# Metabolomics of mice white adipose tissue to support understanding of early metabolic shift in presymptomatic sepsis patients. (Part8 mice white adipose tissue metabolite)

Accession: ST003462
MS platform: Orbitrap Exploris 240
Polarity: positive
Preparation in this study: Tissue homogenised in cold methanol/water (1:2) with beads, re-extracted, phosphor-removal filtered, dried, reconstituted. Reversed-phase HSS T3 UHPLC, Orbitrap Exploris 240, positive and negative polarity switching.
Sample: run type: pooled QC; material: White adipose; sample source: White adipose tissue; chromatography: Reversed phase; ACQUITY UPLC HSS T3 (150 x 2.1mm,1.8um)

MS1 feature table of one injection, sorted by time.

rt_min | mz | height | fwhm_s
6.03 | 375.767 | 1.6e5 | 3
6.03 | 575.817 | 1.5e5 | 3
6.03 | 302.207 | 1.5e5 | 3
6.03 | 648.689 | 1.3e5 | 2
6.03 | 402.212 | 1.2e5 | 3
6.03 | 373.245 | 1.1e5 | 3
6.03 | 351.912 | 1.1e5 | 3
6.03 | 490.270 | 1.1e5 | 3
6.04 | 274.176 | 2.4e5 | 3
6.04 | 157.086 | 1.6e5 | 2
6.04 | 142.159 | 1.3e5 | 3
6.04 | 208.133 | 1.3e5 | 7
6.04 | 139.075 | 7.5e4 | 8
6.06 | 313.186 | 3.6e5 | 4
6.06 | 330.212 | 1.4e5 | 5
6.07 | 253.118 | 7.3e5 | 3
6.07 | 295.165 | 5.5e5 | 3
6.07 | 410.227 | 3.7e5 | 3
6.07 | 771.154 | 2.9e5 | 3
6.07 | 771.405 | 2.8e5 | 3
6.07 | 292.201 | 2.1e5 | 3
6.07 | 347.145 | 1.5e5 | 2
6.07 | 770.904 | 1.4e5 | 3
6.08 | 606.877 | 6.2e5 | 3
6.08 | 470.900 | 4.7e5 | 3
6.08 | 135.102 | 3.5e5 | 7
6.08 | 404.920 | 3.4e5 | 3
6.08 | 822.735 | 3.2e5 | 3
6.08 | 617.554 | 2.1e5 | 3
6.08 | 469.277 | 1.8e5 | 3
6.08 | 616.355 | 1.8e5 | 3
6.08 | 356.211 | 1.2e5 | 3
6.08 | 617.804 | 1.2e5 | 3
6.08 | 244.154 | 9.7e4 | 2
6.08 | 171.114 | 9.7e4 | 3
6.08 | 152.128 | 7.9e4 | 7
6.09 | 302.219 | 6.5e5 | 3
6.09 | 423.001 | 5.7e5 | 3
6.09 | 280.129 | 5.2e5 | 3
6.09 | 423.252 | 4.6e5 | 3
6.09 | 434.780 | 2.8e5 | 3
6.09 | 500.259 | 2.2e5 | 3
6.09 | 109.065 | 8.2e4 | 9
6.10 | 609.848 | 5.0e5 | 3
6.10 | 571.286 | 3.5e5 | 3
6.10 | 714.680 | 3.2e5 | 3
6.10 | 494.273 | 3.2e5 | 3
6.10 | 350.217 | 2.3e5 | 3
6.10 | 157.083 | 1.9e5 | 6
6.10 | 328.160 | 1.7e5 | 3
6.10 | 406.901 | 1.6e5 | 3
6.10 | 407.265 | 1.3e5 | 3
6.10 | 128.107 | 8.9e4 | 145
6.10 | 648.012 | 8.2e4 | 4
6.11 | 294.145 | 4.4e5 | 3
6.11 | 223.117 | 2.3e5 | 44
6.11 | 332.218 | 2.3e5 | 3
6.11 | 740.439 | 1.3e5 | 3
6.11 | 690.379 | 1.3e5 | 4
6.11 | 863.510 | 9.1e4 | 3
6.12 | 676.358 | 5.0e5 | 3
6.12 | 426.756 | 4.8e5 | 3
6.12 | 601.330 | 4.7e5 | 3
6.12 | 426.505 | 4.4e5 | 3
6.12 | 222.149 | 3.8e5 | 3
6.12 | 113.096 | 3.6e5 | 5
6.12 | 359.265 | 3.1e5 | 3
6.12 | 388.254 | 2.9e5 | 3
6.12 | 158.118 | 2.7e5 | 5
6.12 | 497.277 | 2.6e5 | 4
6.12 | 568.338 | 2.6e5 | 3
6.12 | 117.091 | 2.6e5 | 7
6.12 | 95.085 | 1.7e5 | 5
6.12 | 203.091 | 1.1e5 | 3
6.12 | 519.639 | 1.0e5 | 3
6.12 | 308.900 | 7.7e4 | 65
6.14 | 225.121 | 6.1e5 | 5
6.14 | 263.142 | 5.1e5 | 3
6.14 | 203.139 | 2.6e5 | 4
6.14 | 466.266 | 2.5e5 | 3
6.14 | 290.171 | 1.8e5 | 3
6.14 | 223.108 | 1.7e5 | 3
6.14 | 115.075 | 1.6e5 | 4
6.14 | 177.112 | 1.5e5 | 3
6.14 | 348.177 | 1.4e5 | 3
6.14 | 570.640 | 1.3e5 | 3
6.15 | 414.236 | 5.0e5 | 3
6.15 | 401.251 | 1.8e5 | 3
6.15 | 276.134 | 1.6e5 | 4
6.15 | 69.070 | 9.3e4 | 4
6.15 | 419.244 | 9.1e4 | 3
6.15 | 449.264 | 8.8e4 | 3
6.15 | 522.302 | 8.0e4 | 3
6.15 | 537.306 | 6.9e4 | 3
6.16 | 585.292 | 7.3e5 | 3
6.16 | 314.181 | 6.6e5 | 3
6.16 | 297.154 | 5.1e5 | 3
6.16 | 227.079 | 2.6e5 | 3
6.16 | 146.060 | 2.3e5 | 3
6.16 | 445.636 | 2.3e5 | 7
